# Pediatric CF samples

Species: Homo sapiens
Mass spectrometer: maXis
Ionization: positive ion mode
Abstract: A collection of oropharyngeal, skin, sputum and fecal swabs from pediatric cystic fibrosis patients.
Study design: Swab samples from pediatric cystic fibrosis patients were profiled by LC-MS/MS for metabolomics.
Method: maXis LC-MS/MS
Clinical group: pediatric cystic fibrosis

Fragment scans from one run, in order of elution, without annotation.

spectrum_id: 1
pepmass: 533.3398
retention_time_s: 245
mz: [80.055, 89.059, 133.084, 134.091, 168.115, 177.111, 178.111, 210.113, 221.140, 231.073, 233.079, 283.173, 321.132, 321.167, 323.143, 324.147, 325.095, 325.126, 325.200, 333.065, 337.108, 530.219]
intensity: [12, 39, 100, 12, 15, 65, 26, 20, 38, 15, 49, 22, 25, 12, 51, 13, 20, 15, 40, 15, 17, 14]

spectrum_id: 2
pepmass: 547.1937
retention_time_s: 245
mz: [233.077, 337.103, 338.107]
intensity: [14, 100, 16]

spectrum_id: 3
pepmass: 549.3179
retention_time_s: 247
mz: [133.085, 233.078, 337.104, 338.108]
intensity: [4, 10, 100, 22]

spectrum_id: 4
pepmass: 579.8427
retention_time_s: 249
mz: [89.060, 133.086, 155.100, 177.111, 178.121, 199.126, 221.133, 232.132, 239.146, 265.148, 265.169, 267.156, 283.173, 309.192, 327.201, 337.102, 338.105, 365.135, 366.138, 367.139, 421.155, 568.852]
intensity: [52, 86, 17, 81, 12, 17, 23, 11, 11, 12, 13, 30, 15, 11, 9, 100, 23, 19, 43, 24, 12, 17]

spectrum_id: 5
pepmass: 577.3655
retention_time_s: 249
mz: [133.086, 177.112, 233.079, 337.104, 365.134, 366.139, 367.141]
intensity: [9, 7, 5, 16, 100, 23, 4]

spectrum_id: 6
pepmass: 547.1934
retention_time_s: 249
mz: [233.078, 337.103, 338.108]
intensity: [16, 100, 20]

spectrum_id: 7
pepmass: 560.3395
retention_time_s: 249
mz: [89.059, 133.088, 134.090, 177.114, 215.124, 233.077, 247.079, 279.102, 283.174, 285.057, 305.133, 337.104, 338.109, 349.165, 349.193, 351.074, 351.188, 353.190, 401.085, 523.216, 525.334, 528.661]
intensity: [9, 38, 15, 17, 10, 22, 7, 9, 11, 7, 7, 100, 7, 11, 6, 6, 9, 10, 10, 7, 12, 7]

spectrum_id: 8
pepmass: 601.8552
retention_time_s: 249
mz: [89.061, 117.092, 133.086, 155.089, 164.923, 166.089, 177.112, 188.102, 199.125, 221.140, 222.141, 239.150, 253.143, 254.142, 265.170, 283.173, 337.099, 338.115, 365.134, 397.243, 407.057, 593.342]
intensity: [20, 18, 100, 13, 14, 38, 82, 30, 24, 57, 14, 15, 17, 15, 15, 39, 19, 13, 84, 15, 16, 17]

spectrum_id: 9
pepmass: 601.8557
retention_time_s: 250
mz: [89.059, 131.072, 133.086, 134.088, 166.088, 175.092, 177.112, 178.117, 181.048, 188.101, 195.122, 199.129, 210.118, 221.139, 239.149, 265.165, 283.171, 327.205, 337.105, 365.135, 407.059, 593.344]
intensity: [25, 9, 100, 15, 13, 18, 69, 16, 8, 22, 7, 14, 17, 15, 11, 12, 13, 7, 12, 65, 12, 7]

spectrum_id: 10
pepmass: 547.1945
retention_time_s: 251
mz: [233.077, 337.103, 338.105]
intensity: [11, 100, 16]

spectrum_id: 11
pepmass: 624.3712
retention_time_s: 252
mz: [89.058, 133.087, 137.061, 142.093, 175.096, 177.111, 188.100, 219.133, 221.136, 232.125, 277.102, 279.115, 283.174, 310.165, 311.181, 318.142, 337.101, 365.126, 389.130, 612.878, 613.887, 615.367]
intensity: [26, 42, 11, 10, 20, 100, 21, 14, 41, 25, 20, 10, 35, 11, 14, 13, 32, 11, 12, 14, 17, 10]

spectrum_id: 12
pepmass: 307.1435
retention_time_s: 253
mz: [155.037, 173.046, 191.058, 209.069, 210.072, 227.078, 305.133]
intensity: [7, 18, 37, 100, 9, 8, 4]

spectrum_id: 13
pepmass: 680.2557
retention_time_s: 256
mz: [337.104, 338.108, 365.135, 366.139]
intensity: [52, 10, 100, 13]

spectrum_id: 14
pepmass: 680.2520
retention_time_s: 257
mz: [337.104, 338.105, 365.135, 366.140]
intensity: [48, 9, 100, 22]

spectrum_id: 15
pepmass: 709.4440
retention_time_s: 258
mz: [89.058, 117.092, 133.085, 149.095, 175.097, 177.112, 199.124, 221.138, 233.078, 239.155, 287.145, 309.172, 315.198, 337.112, 365.134, 366.141, 367.137, 368.213, 399.105, 441.284, 701.409, 709.440]
intensity: [4, 4, 19, 7, 6, 17, 3, 12, 4, 6, 4, 4, 4, 4, 100, 19, 6, 3, 10, 4, 4, 5]

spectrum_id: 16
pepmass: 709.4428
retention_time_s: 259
mz: [89.061, 133.085, 177.112, 183.096, 293.174, 321.164, 337.100, 353.088, 365.136, 365.189, 366.134, 367.134, 395.162, 466.290]
intensity: [5, 4, 10, 3, 3, 3, 4, 3, 100, 5, 12, 4, 5, 4]

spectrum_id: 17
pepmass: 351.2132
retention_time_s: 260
mz: [105.033, 106.040, 120.997, 134.995, 137.057, 160.044, 166.086, 168.074, 178.995, 187.059, 187.090, 199.041, 205.090, 208.100, 209.064, 215.018, 233.030, 296.199, 314.218, 320.151, 349.192, 351.215]
intensity: [9, 5, 6, 7, 5, 5, 6, 11, 9, 7, 5, 6, 6, 5, 7, 12, 5, 5, 5, 5, 20, 100]

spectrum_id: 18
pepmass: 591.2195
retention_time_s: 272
mz: [105.030, 149.060, 167.086, 179.077, 209.076, 226.051, 231.066, 235.131, 247.089, 251.094, 251.162, 257.152, 261.107, 277.067, 277.110, 323.052, 337.098, 338.112, 347.024, 363.179, 365.136, 481.137]
intensity: [7, 10, 7, 8, 7, 7, 9, 7, 11, 6, 10, 7, 6, 7, 15, 9, 53, 14, 7, 8, 100, 9]

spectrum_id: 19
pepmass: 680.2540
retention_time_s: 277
mz: [337.104, 338.107, 365.134, 366.139]
intensity: [40, 9, 100, 22]

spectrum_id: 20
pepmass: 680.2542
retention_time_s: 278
mz: [337.103, 338.108, 365.135, 366.139]
intensity: [52, 10, 100, 22]

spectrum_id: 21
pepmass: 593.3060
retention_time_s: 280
mz: [154.098, 215.016, 251.188, 268.069, 269.133, 277.109, 277.174, 285.033, 289.016, 323.176, 337.104, 355.092, 365.136, 366.138, 383.116, 418.106, 420.071, 441.189, 479.265, 486.216, 572.338, 578.306]
intensity: [4, 5, 4, 5, 4, 4, 10, 5, 5, 4, 28, 5, 100, 44, 7, 5, 4, 8, 6, 4, 4, 5]

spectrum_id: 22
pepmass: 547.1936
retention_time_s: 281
mz: [233.079, 337.102, 338.106, 339.107]
intensity: [12, 100, 18, 4]

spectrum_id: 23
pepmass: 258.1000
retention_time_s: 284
mz: [78.043, 81.034, 102.971, 105.033, 106.043, 121.099, 149.062, 158.085, 160.989, 161.095, 163.073, 164.083, 170.073, 178.056, 178.996, 197.007, 199.041, 203.077, 208.071, 215.055, 221.075, 233.047]
intensity: [6, 5, 3, 100, 13, 4, 4, 5, 3, 4, 24, 6, 3, 5, 4, 6, 4, 5, 5, 4, 3, 5]

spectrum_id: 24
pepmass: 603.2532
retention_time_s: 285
mz: [261.108, 365.135, 366.138]
intensity: [23, 100, 27]

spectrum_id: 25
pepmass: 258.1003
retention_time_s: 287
mz: [105.033, 106.037, 160.990, 163.075, 164.079, 179.001, 197.011, 215.022, 216.022]
intensity: [100, 15, 8, 32, 8, 8, 10, 29, 4]

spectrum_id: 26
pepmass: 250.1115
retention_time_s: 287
mz: [99.021, 105.033, 106.038, 115.023, 117.042, 135.049, 163.023, 163.072, 164.075, 181.036, 183.032, 199.045, 200.047, 201.042, 203.053, 204.056, 215.019, 221.064, 222.066, 239.077, 240.076, 241.073]
intensity: [5, 73, 6, 4, 6, 12, 9, 7, 6, 21, 11, 100, 14, 18, 19, 6, 8, 33, 9, 62, 15, 11]

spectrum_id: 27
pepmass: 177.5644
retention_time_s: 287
mz: [78.038, 91.053, 105.033, 106.048, 112.992, 115.006, 131.061, 133.011, 147.044, 149.011, 151.028, 167.019]
intensity: [8, 7, 100, 11, 17, 13, 10, 7, 7, 28, 15, 15]

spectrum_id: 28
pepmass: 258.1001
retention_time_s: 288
mz: [105.034, 106.037, 160.989, 163.075, 164.077, 179.001, 197.011, 215.021, 233.032]
intensity: [100, 11, 7, 34, 8, 7, 10, 29, 4]

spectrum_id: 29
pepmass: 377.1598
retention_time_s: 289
mz: [105.034, 163.075, 179.001, 191.056, 197.010, 209.067, 215.022, 249.102, 258.100, 259.101, 267.112, 277.075, 295.084, 296.088, 313.096, 314.098]
intensity: [25, 5, 3, 4, 7, 8, 22, 3, 100, 5, 6, 6, 24, 4, 26, 4]

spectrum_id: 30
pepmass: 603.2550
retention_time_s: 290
mz: [261.109, 262.110, 365.134, 366.138, 367.137]
intensity: [20, 5, 100, 20, 3]

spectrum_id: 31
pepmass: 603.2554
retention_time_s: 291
mz: [261.108, 262.113, 365.135, 366.137, 367.138]
intensity: [17, 4, 100, 22, 3]

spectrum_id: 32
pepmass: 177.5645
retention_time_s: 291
mz: [77.035, 96.995, 105.035, 106.037, 112.990, 113.008, 115.007, 117.070, 121.027, 131.002, 137.048, 145.090, 146.974, 149.016, 151.025, 160.994, 162.076, 171.014, 173.047, 174.037]
intensity: [5, 6, 100, 23, 12, 7, 7, 11, 8, 19, 8, 8, 8, 16, 16, 6, 7, 7, 14, 8]

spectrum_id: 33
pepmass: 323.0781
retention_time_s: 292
mz: [80.964, 97.021, 116.994, 123.081, 139.069, 145.074, 149.094, 150.131, 151.036, 160.993, 165.990, 169.019, 173.059, 176.101, 179.005, 187.040, 189.046, 197.011, 202.099, 215.020, 239.072, 269.175]
intensity: [8, 7, 6, 9, 6, 6, 7, 15, 6, 17, 16, 6, 6, 7, 28, 7, 8, 53, 7, 100, 8, 8]

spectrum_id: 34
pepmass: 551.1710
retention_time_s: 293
mz: [105.033, 160.989, 179.001, 197.010, 209.074, 215.022, 216.025, 233.030, 255.053, 261.107, 277.075, 295.083, 313.051, 313.093, 314.051, 314.100, 315.049, 331.061, 332.065, 333.058, 334.065, 515.194]
intensity: [7, 10, 24, 22, 6, 73, 6, 11, 16, 9, 20, 74, 20, 100, 10, 17, 9, 73, 8, 23, 6, 9]

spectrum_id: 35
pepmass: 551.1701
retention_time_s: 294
mz: [160.990, 161.993, 179.001, 197.009, 198.020, 209.070, 215.021, 233.031, 255.056, 261.108, 277.073, 278.073, 295.084, 296.082, 297.094, 313.044, 313.094, 314.096, 331.060, 332.064, 333.057, 515.188]
intensity: [10, 5, 17, 26, 6, 7, 83, 17, 16, 9, 35, 5, 75, 16, 5, 12, 100, 17, 81, 9, 30, 8]

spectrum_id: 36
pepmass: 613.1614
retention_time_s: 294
mz: [93.069, 179.000, 215.025, 261.109, 271.014, 289.027, 295.082, 313.098, 314.099, 329.072, 353.037, 355.040, 373.068, 373.158, 373.195, 375.040, 375.205, 376.042, 377.185, 393.054, 394.052, 395.045]
intensity: [4, 6, 10, 4, 17, 8, 16, 13, 7, 5, 5, 5, 5, 5, 5, 63, 6, 5, 7, 100, 24, 8]

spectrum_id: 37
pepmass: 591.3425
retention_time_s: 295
mz: [253.126, 261.108, 262.113, 271.137, 313.101, 335.209, 337.107, 351.212, 353.077, 353.179, 353.227, 354.224, 355.217, 365.132, 371.226, 372.231]
intensity: [3, 100, 10, 9, 3, 9, 4, 5, 3, 5, 92, 18, 7, 4, 26, 10]

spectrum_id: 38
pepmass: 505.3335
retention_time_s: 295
mz: [160.988, 197.010, 207.142, 215.022, 261.109, 262.115, 264.117, 265.140, 267.156, 268.159, 295.080, 505.335]
intensity: [3, 3, 3, 13, 27, 6, 5, 3, 88, 12, 4, 100]

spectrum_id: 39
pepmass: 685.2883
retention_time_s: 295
mz: [215.019, 245.150, 295.083, 313.091, 315.101, 335.194, 337.104, 353.228, 354.232, 355.232, 369.200, 371.233, 372.235, 373.226, 387.201, 445.229, 446.234, 447.165, 448.172, 465.178, 466.185, 467.182]
intensity: [9, 4, 7, 13, 4, 6, 6, 100, 25, 5, 5, 12, 5, 7, 9, 13, 5, 28, 9, 44, 7, 5]

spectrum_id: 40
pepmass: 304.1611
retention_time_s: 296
mz: [105.030, 106.036, 160.991, 163.026, 197.009, 199.047, 209.070, 215.023, 227.060, 231.091, 232.100, 233.029, 239.074, 245.077, 247.086, 251.095, 260.118, 263.079, 270.107, 281.101, 287.112, 288.116]
intensity: [24, 12, 11, 11, 32, 20, 16, 99, 14, 18, 12, 20, 13, 11, 16, 18, 11, 100, 18, 12, 47, 13]

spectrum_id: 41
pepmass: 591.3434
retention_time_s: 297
mz: [219.101, 231.104, 261.109, 262.114, 263.114, 271.136, 273.134, 335.206, 336.211, 337.107, 338.100, 351.213, 353.227, 354.229, 355.231, 361.207, 365.134, 371.225, 490.149]
intensity: [3, 7, 92, 16, 3, 3, 3, 6, 3, 5, 4, 4, 100, 20, 8, 3, 4, 15, 4]

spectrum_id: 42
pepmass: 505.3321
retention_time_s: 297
mz: [105.033, 133.084, 197.015, 206.983, 207.139, 215.024, 229.078, 261.110, 262.105, 264.165, 267.119, 267.155, 268.159, 277.214, 279.096, 295.082, 355.109, 391.185, 447.160, 503.276, 503.310, 505.333]
intensity: [6, 3, 4, 2, 3, 6, 3, 21, 3, 3, 2, 42, 6, 3, 3, 2, 2, 2, 3, 3, 2, 100]

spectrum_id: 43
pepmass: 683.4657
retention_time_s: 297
mz: [125.064, 335.200, 337.101, 338.112, 353.227, 354.231, 355.236, 365.136, 366.139, 367.137, 369.191, 370.202, 371.228, 372.230, 373.228, 387.201, 445.229, 465.178]
intensity: [3, 4, 12, 4, 100, 21, 4, 18, 18, 6, 5, 3, 12, 6, 3, 10, 8, 4]

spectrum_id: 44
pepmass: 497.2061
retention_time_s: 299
mz: [259.094, 260.096, 261.108, 262.113, 437.175, 497.199]
intensity: [56, 6, 100, 11, 6, 4]

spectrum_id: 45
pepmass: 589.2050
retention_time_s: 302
mz: [113.026, 163.076, 224.097, 229.088, 261.106, 275.088, 276.094, 337.104, 338.108, 351.214, 365.132]
intensity: [3, 5, 3, 4, 8, 57, 5, 100, 16, 7, 4]

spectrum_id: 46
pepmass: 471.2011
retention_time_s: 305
mz: [130.126, 145.102, 153.092, 184.961, 215.024, 225.066, 226.096, 231.050, 233.077, 234.084, 250.023, 259.093, 260.099, 261.107, 262.112, 267.052, 271.098, 275.118, 287.067, 324.999, 350.959, 405.470]
intensity: [4, 4, 4, 4, 4, 4, 4, 4, 28, 6, 5, 68, 19, 100, 8, 5, 4, 4, 4, 3, 4, 5]

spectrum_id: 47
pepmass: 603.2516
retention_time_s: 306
mz: [259.095, 261.108, 337.096, 365.134, 366.137, 367.137]
intensity: [17, 18, 4, 100, 24, 4]

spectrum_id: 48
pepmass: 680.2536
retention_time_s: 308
mz: [337.104, 338.105, 365.134, 366.138, 367.137]
intensity: [50, 12, 100, 22, 4]

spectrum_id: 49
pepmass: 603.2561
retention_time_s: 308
mz: [259.092, 261.108, 365.135, 366.138, 367.139]
intensity: [4, 23, 100, 27, 5]

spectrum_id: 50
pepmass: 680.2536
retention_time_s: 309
mz: [337.103, 338.108, 365.134, 366.138]
intensity: [45, 11, 100, 24]

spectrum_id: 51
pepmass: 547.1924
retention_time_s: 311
mz: [233.076, 234.079, 261.112, 337.104, 338.107, 339.114]
intensity: [18, 4, 4, 100, 18, 4]

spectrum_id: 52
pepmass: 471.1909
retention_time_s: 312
mz: [118.002, 151.083, 155.107, 173.081, 211.058, 212.134, 225.189, 226.958, 227.059, 233.079, 241.161, 245.071, 259.088, 261.107, 262.112, 263.081, 285.103, 301.098, 304.108, 315.070, 351.211, 389.246]
intensity: [5, 3, 3, 4, 4, 4, 3, 4, 11, 28, 5, 13, 9, 100, 9, 4, 4, 9, 4, 4, 4, 4]

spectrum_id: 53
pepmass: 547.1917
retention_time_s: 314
mz: [233.075, 337.103, 338.107]
intensity: [12, 100, 19]

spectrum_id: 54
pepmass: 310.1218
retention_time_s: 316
mz: [86.991, 91.058, 97.067, 100.021, 102.989, 114.977, 116.015, 117.022, 118.031, 119.090, 135.076, 138.029, 157.108, 166.956, 168.961, 170.107, 184.965, 215.029, 223.102, 233.031, 245.211, 249.142]
intensity: [14, 9, 7, 14, 7, 7, 61, 7, 32, 7, 7, 7, 8, 100, 16, 7, 21, 7, 8, 7, 7, 8]

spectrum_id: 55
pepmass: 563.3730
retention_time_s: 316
mz: [106.027, 131.089, 183.116, 219.095, 233.079, 249.151, 261.107, 267.159, 269.123, 278.943, 279.112, 309.167, 331.050, 337.101, 349.143, 354.115, 363.233, 455.067, 466.107, 507.309, 561.304, 563.375]
intensity: [3, 3, 8, 3, 6, 4, 10, 4, 7, 3, 3, 4, 3, 41, 3, 4, 4, 3, 3, 3, 4, 100]

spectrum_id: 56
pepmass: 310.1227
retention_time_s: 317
mz: [81.071, 86.991, 98.985, 100.021, 101.001, 101.022, 107.046, 109.101, 111.084, 116.017, 117.020, 118.014, 118.032, 134.032, 143.083, 145.093, 165.076, 166.954, 184.965, 194.977, 205.116, 268.033]
intensity: [6, 17, 7, 34, 5, 5, 5, 6, 6, 70, 5, 6, 20, 6, 5, 5, 5, 100, 6, 6, 7, 5]

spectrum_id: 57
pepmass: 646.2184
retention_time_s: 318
mz: [140.015, 141.089, 149.061, 150.068, 151.078, 165.089, 169.106, 177.028, 315.127, 331.145, 332.106, 333.101, 334.103, 335.180, 337.100, 365.136, 398.059, 401.188, 429.737, 435.045, 525.152, 566.155]
intensity: [9, 4, 50, 7, 4, 5, 4, 26, 4, 4, 100, 12, 5, 10, 33, 11, 4, 4, 4, 4, 6, 4]

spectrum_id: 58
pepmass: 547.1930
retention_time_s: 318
mz: [233.077, 233.114, 337.103, 338.104, 339.110]
intensity: [12, 3, 100, 20, 5]

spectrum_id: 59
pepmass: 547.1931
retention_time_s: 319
mz: [233.080, 337.103, 337.154, 338.106, 339.108]
intensity: [12, 100, 3, 15, 4]

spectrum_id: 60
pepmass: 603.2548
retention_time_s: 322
mz: [261.109, 262.113, 337.101, 365.135, 366.141, 367.144]
intensity: [26, 4, 8, 100, 18, 5]

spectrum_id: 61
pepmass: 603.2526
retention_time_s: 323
mz: [149.056, 243.102, 259.096, 261.112, 262.112, 337.102, 338.113, 365.134, 366.136, 367.119, 368.145]
intensity: [4, 3, 4, 16, 5, 13, 4, 100, 32, 4, 4]

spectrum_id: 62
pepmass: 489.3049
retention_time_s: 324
mz: [105.028, 123.040, 138.966, 173.090, 204.119, 211.126, 217.096, 249.144, 259.119, 261.102, 262.114, 277.177, 279.148, 285.074, 287.142, 293.167, 296.148, 322.049, 331.085, 347.187, 450.273, 489.299]
intensity: [9, 9, 11, 12, 9, 12, 11, 11, 10, 13, 12, 47, 9, 9, 14, 9, 15, 10, 10, 9, 9, 100]

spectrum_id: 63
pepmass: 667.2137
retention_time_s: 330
mz: [227.143, 337.104, 338.109, 353.098, 354.101, 549.227, 609.251]
intensity: [5, 51, 10, 100, 20, 6, 8]
